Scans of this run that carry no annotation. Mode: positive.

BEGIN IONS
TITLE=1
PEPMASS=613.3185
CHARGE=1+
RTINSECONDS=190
612.3444 10
613.3193 999
END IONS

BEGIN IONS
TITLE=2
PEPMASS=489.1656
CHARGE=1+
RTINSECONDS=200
100.9913 13
103.0757 17
119.0017 21
145.0169 56
163.0276 265
164.0306 12
181.0381 59
207.0539 48
229.0384 14
229.0748 11
251.0799 999
252.0833 103
253.0853 10
255.0536 84
256.0565 11
273.0641 381
274.0676 51
291.0748 98
292.0783 10
299.0803 16
317.0903 51
339.1096 12
361.1166 326
362.1200 59
489.1648 725
END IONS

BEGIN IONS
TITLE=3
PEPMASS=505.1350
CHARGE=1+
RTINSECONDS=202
116.9635 72
123.0918 158
134.9739 58
149.0709 44
155.0702 47
160.9891 85
167.1177 80
175.0053 39
176.9845 67
179.0001 738
180.0027 54
201.0208 59
227.0360 74
245.0103 143
245.0469 236
258.0188 39
266.0434 39
267.0522 384
268.0557 52
271.0261 723
272.0289 105
273.0226 40
288.0287 540
289.0360 880
290.0387 148
291.0382 62
306.0391 101
307.0434 49
315.0524 190
333.0623 42
355.0836 106
376.0821 69
377.0890 999
378.0919 201
379.0909 45
505.1364 873
END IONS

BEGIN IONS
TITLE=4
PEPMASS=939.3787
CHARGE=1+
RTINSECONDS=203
145.0173 11
163.0276 68
181.0379 18
207.0535 12
251.0800 519
252.0834 43
255.0534 29
273.0643 202
274.0669 16
291.0750 49
317.0905 28
361.1168 240
362.1204 38
489.1642 999
490.1674 253
491.1674 26
END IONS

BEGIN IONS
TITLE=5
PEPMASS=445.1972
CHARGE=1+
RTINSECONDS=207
87.0809 22
89.0602 97
103.0757 156
104.0791 19
106.0655 70
108.0686 66
123.0919 999
124.0954 81
131.1067 33
133.0861 39
134.0474 14
147.1015 55
149.0710 377
150.0747 34
155.0704 20
175.1332 10
177.1116 13
271.1551 93
272.1584 22
297.1342 98
298.1381 23
323.1134 51
405.2096 23
445.1985 61
END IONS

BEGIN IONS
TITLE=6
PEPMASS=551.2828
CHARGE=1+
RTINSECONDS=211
509.2426 6
551.2826 999
END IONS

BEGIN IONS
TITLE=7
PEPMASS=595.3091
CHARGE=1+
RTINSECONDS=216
123.0919 11
595.3090 999
END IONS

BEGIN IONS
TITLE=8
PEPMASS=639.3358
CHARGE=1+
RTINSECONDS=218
331.1319 6
639.3351 999
END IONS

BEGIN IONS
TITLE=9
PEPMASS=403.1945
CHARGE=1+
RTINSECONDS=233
83.0497 86
83.0860 15
87.0446 11
89.0238 12
89.0602 102
97.0651 12
100.0523 86
103.0757 81
111.0443 158
112.0478 15
113.0600 31
115.0756 35
123.0918 21
127.0756 58
129.0548 72
132.0550 58
133.0859 56
137.0600 14
143.0704 21
147.1014 27
149.0709 13
155.0702 999
156.0736 94
161.0809 13
173.0809 22
177.1121 13
187.0964 209
188.0998 23
217.1069 13
219.0763 36
359.1699 31
385.2432 11
403.1999 96
END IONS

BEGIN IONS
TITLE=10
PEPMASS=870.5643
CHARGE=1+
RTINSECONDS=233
87.0446 41
89.0602 107
103.0757 999
104.0790 45
113.0606 11
117.0913 60
131.1068 24
133.0859 71
147.1015 426
148.1050 36
177.1124 24
191.1297 14
219.0762 48
END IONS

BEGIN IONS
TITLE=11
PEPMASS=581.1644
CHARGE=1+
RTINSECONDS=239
89.0601 19
103.0757 27
111.0443 46
119.0018 15
145.0167 36
149.0710 29
155.0702 194
156.0735 18
163.0277 229
173.0808 52
175.0498 18
181.0382 57
193.0971 37
207.0540 51
213.1019 20
217.1070 44
219.0760 25
231.1125 42
241.0967 14
251.0800 999
252.0833 101
255.0537 66
259.1074 136
260.1101 22
273.0643 223
274.0679 29
291.0750 47
299.0794 21
303.1339 24
317.0904 45
361.1168 596
362.1202 112
365.1709 14
433.2090 14
475.2054 20
581.1641 163
END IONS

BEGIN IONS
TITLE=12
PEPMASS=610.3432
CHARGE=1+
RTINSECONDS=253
83.0497 65
89.0602 148
101.0601 33
109.0651 21
111.0443 172
112.0478 21
113.0599 19
123.0918 112
127.0754 47
129.0546 54
133.0858 60
137.0596 56
149.0711 44
155.0702 999
156.0736 177
173.0808 318
174.0841 55
199.0963 41
200.2371 87
217.1068 260
218.1103 62
261.1330 81
262.1365 24
310.1122 17
345.1539 28
389.1799 110
390.1836 46
401.1809 27
433.2064 74
434.2094 35
477.2327 42
478.2356 23
521.2590 25
565.2849 88
566.2889 31
610.3426 117
END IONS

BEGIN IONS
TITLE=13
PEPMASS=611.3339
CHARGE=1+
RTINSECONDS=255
83.0497 79
89.0602 185
90.0634 29
101.0601 32
109.0650 24
111.0443 170
112.0476 51
113.0611 30
123.0918 104
127.0755 52
129.0547 62
133.0859 68
137.0596 61
149.0709 36
155.0701 999
156.0735 384
157.0773 81
173.0807 330
174.0841 131
175.0861 38
199.0966 30
217.1068 231
218.1102 117
219.1120 37
261.1334 65
262.1365 41
346.1569 23
389.1803 50
390.1834 78
391.1851 35
433.2068 32
434.2095 51
435.2114 25
478.2365 33
565.2850 46
566.2872 22
END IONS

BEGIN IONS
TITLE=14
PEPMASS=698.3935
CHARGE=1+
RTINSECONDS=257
83.0496 70
87.0444 22
89.0602 235
101.0600 25
109.0651 27
111.0442 187
112.0477 28
113.0598 22
127.0755 44
129.0546 38
133.0860 102
137.0597 69
155.0701 999
156.0736 172
173.0807 357
174.0841 49
177.1118 23
181.0857 30
199.0964 55
217.1068 289
218.1101 53
261.1330 125
262.1364 30
273.0964 36
305.1590 29
345.1540 28
389.1801 114
390.1823 40
433.2068 89
434.2105 36
477.2321 70
478.2378 26
521.2577 38
653.3371 75
654.3413 31
698.3946 182
END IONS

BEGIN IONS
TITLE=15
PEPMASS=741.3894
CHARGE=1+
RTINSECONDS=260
81.0705 21
83.0497 69
83.0861 16
85.0653 15
87.0446 27
89.0237 16
89.0602 247
101.0601 29
109.0651 30
111.0443 192
113.0599 21
127.0754 49
129.0547 39
133.0859 107
137.0597 75
155.0702 999
156.0736 85
173.0808 356
174.0841 32
177.1123 17
181.0857 30
199.0963 54
217.1069 256
218.1102 23
243.1223 13
261.1331 113
262.1366 16
305.1594 27
345.1539 24
389.1801 97
390.1829 20
433.2063 66
434.2105 16
477.2325 48
478.2363 15
521.2595 19
END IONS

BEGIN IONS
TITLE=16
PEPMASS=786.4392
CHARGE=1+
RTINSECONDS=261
81.0704 23
83.0497 67
84.0812 21
86.0969 36
87.0446 36
89.0602 286
101.0601 26
109.0650 38
111.0443 167
113.0599 21
127.0755 52
129.0548 47
129.1022 23
133.0859 136
137.0596 85
155.0702 999
156.0735 139
173.0807 372
174.0841 51
177.1121 24
181.0857 38
199.0961 59
217.1069 261
218.1102 45
261.1330 138
262.1363 27
305.1593 32
345.1542 25
389.1804 95
390.1839 31
433.2065 79
434.2103 28
477.2323 56
478.2357 24
521.2581 29
786.4484 84
END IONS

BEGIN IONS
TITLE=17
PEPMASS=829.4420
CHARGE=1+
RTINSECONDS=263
81.0705 18
83.0496 69
83.0860 16
85.0652 15
87.0445 44
89.0238 18
89.0601 309
101.0600 34
109.0650 45
111.0442 180
113.0599 22
127.0754 51
129.0547 44
133.0859 147
137.0596 96
155.0701 999
156.0735 81
173.0807 380
174.0841 26
177.1121 27
181.0857 45
199.0963 65
217.1068 261
218.1100 27
243.1215 16
261.1328 144
262.1367 19
287.1484 15
305.1587 35
345.1537 20
389.1801 99
390.1828 15
433.2063 78
434.2091 17
477.2325 58
521.2592 24
END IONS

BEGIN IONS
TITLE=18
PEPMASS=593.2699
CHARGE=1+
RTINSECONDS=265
83.0496 58
89.0601 62
99.0445 554
100.0485 22
101.0601 378
103.0757 47
106.0652 22
108.0693 19
111.0443 172
123.0918 530
124.0955 36
127.0755 37
129.0546 68
133.0859 27
149.0709 248
150.0745 24
155.0702 999
156.0735 66
161.0806 40
167.0815 42
173.0808 359
174.0841 31
199.0965 33
208.1047 21
217.1069 387
218.1108 27
261.1328 106
271.1549 87
297.1345 68
315.1435 81
317.1591 45
323.1133 38
389.1792 67
433.2062 243
434.2079 25
445.1972 56
END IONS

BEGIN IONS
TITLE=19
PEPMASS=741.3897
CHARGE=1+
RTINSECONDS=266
81.0711 15
83.0496 63
87.0446 32
89.0247 17
89.0602 247
90.0642 14
99.0446 17
101.0600 30
103.0757 19
109.0651 34
111.0443 168
113.0598 17
127.0754 42
129.0547 60
133.0860 108
137.0597 75
155.0702 999
156.0737 82
173.0808 395
174.0841 34
177.1120 18
181.0857 30
199.0963 44
217.1069 254
218.1103 30
243.1224 19
261.1330 117
262.1405 20
305.1592 29
345.1543 30
389.1805 92
390.1848 24
433.2067 68
434.2102 18
477.2318 43
521.2581 17
END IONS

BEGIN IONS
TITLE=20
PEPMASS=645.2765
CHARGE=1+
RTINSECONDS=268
83.0496 61
89.0602 109
107.0705 171
111.0443 263
129.0547 62
149.0709 571
150.0745 54
155.0701 999
156.0735 83
167.0815 65
173.0808 280
175.0503 64
175.0864 90
193.0970 465
194.1004 50
217.1069 475
218.1103 54
219.0762 765
220.0796 104
231.1125 56
233.1282 48
241.0968 100
255.1336 76
259.1075 222
261.1331 67
277.1547 66
281.1129 170
303.1335 74
321.1441 78
323.1135 50
347.1599 67
365.1703 414
366.1736 102
391.1489 48
435.1755 57
645.2760 93
END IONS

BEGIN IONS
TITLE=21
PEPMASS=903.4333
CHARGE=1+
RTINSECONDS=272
83.0497 62
101.0601 27
111.0443 186
127.0755 30
129.0547 58
149.0709 155
155.0702 999
156.0736 85
173.0808 298
174.0843 28
175.0503 46
175.0865 51
193.0971 228
194.1008 26
199.0964 33
213.1021 85
215.1181 35
217.1069 369
218.1102 39
231.1126 74
241.0967 33
255.1336 27
259.1075 328
260.1109 46
261.1332 103
303.1336 61
365.1703 166
366.1743 42
389.1804 55
433.2064 206
434.2102 44
475.2069 23
477.2327 28
581.2710 39
649.3054 89
650.3085 30
END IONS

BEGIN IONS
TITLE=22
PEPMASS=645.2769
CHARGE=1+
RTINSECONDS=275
83.0496 61
89.0602 106
107.0705 191
111.0443 277
129.0548 71
149.0709 615
150.0745 58
155.0701 999
156.0735 93
167.0814 58
173.0808 323
175.0501 76
175.0864 95
193.0970 489
194.1006 55
213.1020 68
215.1179 59
217.1069 571
218.1104 71
219.0762 854
220.0795 117
231.1125 67
241.0967 101
255.1335 93
259.1074 287
261.1330 92
277.1546 56
281.1129 203
303.1334 71
321.1441 72
323.1135 92
347.1598 70
365.1703 490
366.1735 123
435.1756 60
645.2753 107
END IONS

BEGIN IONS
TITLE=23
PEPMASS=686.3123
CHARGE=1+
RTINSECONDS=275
83.0496 40
89.0602 38
101.0601 32
107.0706 39
111.0443 156
127.0755 33
129.0547 46
155.0702 999
156.0735 90
173.0809 405
174.0841 42
175.0503 35
193.0972 29
199.0967 49
201.0657 33
217.1069 499
218.1104 63
219.0763 674
220.0795 91
237.0865 74
261.1331 196
262.1360 30
263.1026 63
281.1127 96
325.1389 62
345.1543 34
389.1802 237
390.1837 50
391.1469 36
433.2065 126
434.2102 31
435.1750 72
477.2323 80
651.2736 26
669.2861 218
670.2901 103
END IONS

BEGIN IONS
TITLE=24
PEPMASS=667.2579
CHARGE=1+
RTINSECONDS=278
83.0497 25
89.0602 24
101.0600 15
103.0756 32
107.0706 12
111.0443 63
113.0600 10
127.0753 15
129.0547 24
133.0855 10
155.0702 386
173.0808 152
175.0503 10
193.0973 14
199.0965 18
200.2369 12
201.0657 9
217.1069 168
219.0762 234
225.0423 21
237.0866 24
261.1331 45
263.1025 25
281.1128 32
325.1392 22
345.1535 16
389.1803 75
391.1483 13
433.2065 46
435.1748 18
477.2319 20
493.2137 22
501.1846 12
519.1920 20
623.2677 9
667.2581 999
END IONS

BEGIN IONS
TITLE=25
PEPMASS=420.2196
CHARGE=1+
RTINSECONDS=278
83.0497 170
84.0531 54
101.0601 166
102.0634 62
111.0443 554
112.0477 239
113.0494 68
127.0755 62
129.0547 286
130.0580 126
131.0598 47
147.0652 81
155.0702 999
156.0737 599
157.0752 432
158.0782 66
173.0809 739
174.0842 495
175.0857 456
176.0890 55
183.1015 56
184.1047 44
217.1070 314
218.1104 295
219.1120 372
220.1147 74
227.1274 46
228.0827 38
228.1308 39
229.1333 51
236.0803 35
346.1571 70
347.1597 249
348.1625 79
375.1914 47
420.2198 153
END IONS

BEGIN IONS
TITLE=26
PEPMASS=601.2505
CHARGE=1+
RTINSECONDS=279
83.0496 63
89.0602 97
103.0757 101
107.0706 42
111.0444 193
123.0918 58
127.0756 47
129.0550 51
149.0710 372
155.0702 999
156.0737 90
167.0814 62
173.0810 337
175.0503 87
175.0865 168
193.0971 607
194.1008 83
213.1019 58
217.1071 270
219.0764 942
220.0796 105
233.1287 49
237.0864 81
241.0962 43
259.1076 168
261.1331 208
303.1328 82
321.1446 195
323.1135 56
342.1161 43
365.1705 114
367.1402 72
391.1476 56
409.1973 57
435.1763 138
601.2464 80
END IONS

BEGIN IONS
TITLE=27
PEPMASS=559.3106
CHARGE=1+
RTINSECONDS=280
83.0861 63
89.0602 28
103.0758 25
111.0444 13
123.0919 150
124.0955 11
133.0860 16
149.0710 190
150.0746 17
155.0703 35
167.0815 999
168.0851 90
173.0809 15
193.0611 11
193.0971 11
217.1070 15
249.1600 21
297.1345 30
315.1448 51
323.1137 10
341.1249 15
342.1160 17
359.1349 403
360.1378 85
414.2130 11
441.2130 75
442.2167 26
END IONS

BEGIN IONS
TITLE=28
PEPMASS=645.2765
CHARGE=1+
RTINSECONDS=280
83.0496 59
89.0602 118
107.0705 222
111.0443 292
129.0548 64
149.0709 663
150.0747 58
155.0702 999
156.0736 89
173.0809 383
175.0502 97
175.0864 98
193.0971 553
194.1006 60
213.1021 91
215.1178 62
217.1070 743
218.1105 93
219.0763 953
220.0796 125
231.1127 60
241.0969 97
255.1337 110
259.1075 362
260.1113 63
261.1334 116
277.1547 58
281.1130 237
303.1336 80
321.1444 80
323.1138 114
347.1602 68
365.1705 539
366.1740 129
435.1759 78
645.2764 110
END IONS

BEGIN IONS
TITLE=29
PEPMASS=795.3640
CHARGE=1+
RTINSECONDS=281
83.0497 55
83.0861 13
89.0602 15
101.0601 32
111.0443 186
112.0476 11
113.0600 13
127.0755 30
129.0547 61
149.0709 22
155.0702 999
156.0735 80
173.0808 585
174.0841 49
193.0973 28
199.0962 37
213.1015 11
217.1069 442
218.1102 51
231.1125 21
241.0969 12
259.1074 71
261.1332 43
303.1333 18
345.1540 37
365.1698 12
371.1700 18
389.1802 146
390.1835 32
433.2066 215
434.2098 50
561.2541 16
605.2798 31
606.2844 12
649.3065 48
650.3109 20
END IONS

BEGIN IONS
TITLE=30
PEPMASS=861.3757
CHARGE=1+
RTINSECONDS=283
83.0498 69
89.0602 57
107.0706 81
111.0443 230
129.0546 59
149.0710 404
155.0702 999
156.0735 89
173.0808 320
175.0502 87
175.0867 110
193.0971 301
199.0965 46
213.1021 144
215.1185 57
217.1070 433
218.1101 42
219.0763 470
220.0798 56
231.1130 41
241.0969 56
259.1075 346
260.1108 51
261.1333 99
281.1136 56
303.1321 60
323.1140 75
365.1706 240
366.1734 45
367.1396 50
391.1477 59
429.1770 49
433.2070 142
435.1742 47
581.2718 72
861.3722 321
END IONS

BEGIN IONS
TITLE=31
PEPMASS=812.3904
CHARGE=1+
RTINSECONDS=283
83.0497 45
89.0602 20
101.0601 36
103.0759 13
111.0443 194
127.0755 35
129.0548 62
149.0708 18
155.0702 999
156.0736 95
173.0808 679
174.0842 59
193.0974 21
199.0964 41
217.1069 567
218.1103 61
231.1124 15
259.1075 63
261.1331 53
303.1330 16
323.1696 18
345.1541 63
371.1703 18
389.1805 195
390.1833 37
433.2066 319
434.2098 76
561.2534 49
562.2562 16
605.2816 42
606.2849 14
649.3067 79
650.3082 25
777.3547 24
778.3541 14
797.3692 43
END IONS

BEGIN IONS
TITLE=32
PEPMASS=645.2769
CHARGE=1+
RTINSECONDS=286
83.0497 74
89.0602 140
107.0705 255
111.0443 341
129.0547 68
149.0709 735
150.0745 66
155.0702 999
156.0736 93
173.0808 456
175.0502 127
175.0864 120
193.0971 564
194.1005 63
199.0965 68
213.1021 167
215.1180 70
217.1069 943
218.1102 109
219.0763 966
220.0796 135
231.1128 61
241.0967 75
255.1338 114
259.1075 447
260.1107 86
261.1332 150
281.1129 249
285.0868 65
323.1135 264
365.1703 518
366.1733 117
367.1392 91
429.1766 61
435.1758 76
645.2757 89
END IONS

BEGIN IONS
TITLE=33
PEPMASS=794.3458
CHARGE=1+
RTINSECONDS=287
89.0602 162
103.0757 60
107.0706 236
111.0443 235
123.0919 256
129.0547 63
149.0710 440
150.0744 85
155.0702 892
156.0739 77
173.0809 554
175.0506 71
193.0972 198
215.1184 61
217.1069 825
218.1107 80
219.0763 999
220.0796 140
233.1288 58
255.1331 60
259.1073 169
261.1333 120
281.1130 340
282.1206 52
297.1340 88
323.1140 57
323.1761 51
325.1384 97
365.1704 160
387.1764 55
389.1804 61
391.1569 67
433.2062 135
435.1762 67
497.2131 129
498.2247 51
END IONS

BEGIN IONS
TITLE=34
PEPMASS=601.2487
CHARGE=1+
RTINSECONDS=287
83.0497 83
87.0446 42
89.0601 91
101.0601 45
103.0758 133
111.0443 238
123.0917 70
127.0753 44
129.0546 84
133.0858 47
147.1035 51
149.0709 377
155.0702 999
156.0735 97
167.0836 44
173.0809 328
175.0505 70
175.0865 150
193.0970 536
194.1002 60
213.1020 64
215.1209 35
217.1068 270
219.0762 852
220.0797 120
237.0863 60
259.1074 132
261.1328 202
303.1339 64
321.1440 125
323.1136 73
365.1705 90
367.1403 84
409.1964 41
435.1748 132
436.1859 35
END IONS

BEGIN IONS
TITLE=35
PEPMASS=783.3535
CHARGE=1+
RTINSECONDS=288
83.0497 103
89.0602 44
99.0444 85
101.0601 89
111.0443 502
123.0818 44
129.0547 224
147.0668 53
149.0708 221
155.0702 999
156.0735 96
173.0808 581
175.0500 68
185.0807 233
193.0971 200
199.0963 46
213.1021 100
215.1178 81
217.1069 438
218.1100 54
229.1070 126
231.1127 111
241.0973 56
259.1076 360
260.1110 67
303.1333 55
333.1442 47
365.1703 170
389.1805 61
401.1803 316
402.1846 62
433.2059 82
617.2805 195
618.2825 73
765.3419 49
783.3542 122
END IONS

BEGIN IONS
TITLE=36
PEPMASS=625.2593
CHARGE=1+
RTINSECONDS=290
83.0497 88
89.0602 79
101.0600 43
103.0757 46
111.0443 212
127.0754 55
129.0547 75
133.0858 34
137.0596 35
149.0708 35
155.0702 999
156.0736 73
173.0808 623
174.0842 66
175.0502 35
193.0972 92
199.0966 56
217.1070 413
218.1100 46
219.0763 473
220.0797 58
237.0869 149
259.1078 52
261.1331 98
263.1024 50
281.1126 80
303.1333 48
325.1398 29
345.1542 57
389.1803 161
390.1815 29
391.1482 43
433.2063 119
434.2083 32
609.3168 29
625.2667 121
END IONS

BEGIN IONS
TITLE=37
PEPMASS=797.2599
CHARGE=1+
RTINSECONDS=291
83.0495 15
87.0446 21
103.0758 18
111.0443 42
127.0750 13
130.1593 25
145.0162 22
149.0710 19
155.0703 197
156.0733 14
163.0277 95
173.0806 52
175.0502 13
181.0382 30
193.0975 20
207.0547 24
213.1012 15
217.1070 60
219.0762 15
231.1131 29
251.0800 872
252.0836 76
255.0537 44
259.1076 73
260.1100 13
273.0643 225
274.0678 20
291.0749 50
303.1334 20
317.0901 78
361.1167 999
362.1203 154
433.2060 25
471.1534 242
472.1565 55
577.2154 38
END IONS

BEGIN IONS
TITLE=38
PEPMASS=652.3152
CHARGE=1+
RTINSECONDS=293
83.0497 92
83.0861 22
84.0530 26
89.0237 18
101.0600 24
111.0443 200
112.0476 64
113.0493 13
113.0598 22
127.0754 52
128.0788 21
129.0546 33
137.0597 13
155.0701 999
156.0735 467
157.0751 194
158.0779 30
173.0807 225
174.0841 103
175.0861 50
199.0963 24
200.0997 17
217.1068 236
218.1102 150
219.1121 95
220.1153 17
261.1328 15
262.1364 13
389.1807 12
390.1833 20
391.1856 26
434.2100 14
435.2118 24
607.2855 43
608.2888 22
652.3143 97
END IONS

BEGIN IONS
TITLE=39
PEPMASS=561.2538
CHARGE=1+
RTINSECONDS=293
83.0497 87
83.0861 24
85.0653 11
89.0238 17
101.0601 54
111.0443 237
111.0806 11
112.0477 16
113.0599 24
127.0754 52
129.0547 63
137.0596 12
155.0701 999
156.0735 100
173.0808 987
174.0841 101
199.0963 32
217.1068 333
218.1102 41
261.1329 10
345.1540 40
389.1800 42
433.2063 11
561.2536 112
END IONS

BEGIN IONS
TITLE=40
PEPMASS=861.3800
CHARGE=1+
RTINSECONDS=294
83.0496 63
89.0601 52
107.0705 72
111.0443 245
129.0547 52
149.0708 390
155.0701 999
156.0735 80
173.0807 304
175.0502 86
175.0864 101
193.0970 310
213.1019 121
215.1178 52
217.1068 390
218.1102 46
219.0762 448
220.0796 54
231.1126 60
241.0968 67
255.1336 43
259.1074 361
260.1106 58
261.1331 80
281.1130 59
303.1334 67
323.1134 85
365.1701 241
366.1738 51
367.1387 38
389.1805 41
391.1472 42
433.2060 151
435.1734 43
581.2689 51
861.3751 44
END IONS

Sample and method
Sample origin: Homo sapiens
Instrument: Q Exactive
Preparation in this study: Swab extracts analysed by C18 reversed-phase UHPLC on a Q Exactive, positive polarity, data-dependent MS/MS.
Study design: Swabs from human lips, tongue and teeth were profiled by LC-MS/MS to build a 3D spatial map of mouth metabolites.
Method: C18 RP-UHPLC, Q Exactive, positive mode
Material: mouth swab
Data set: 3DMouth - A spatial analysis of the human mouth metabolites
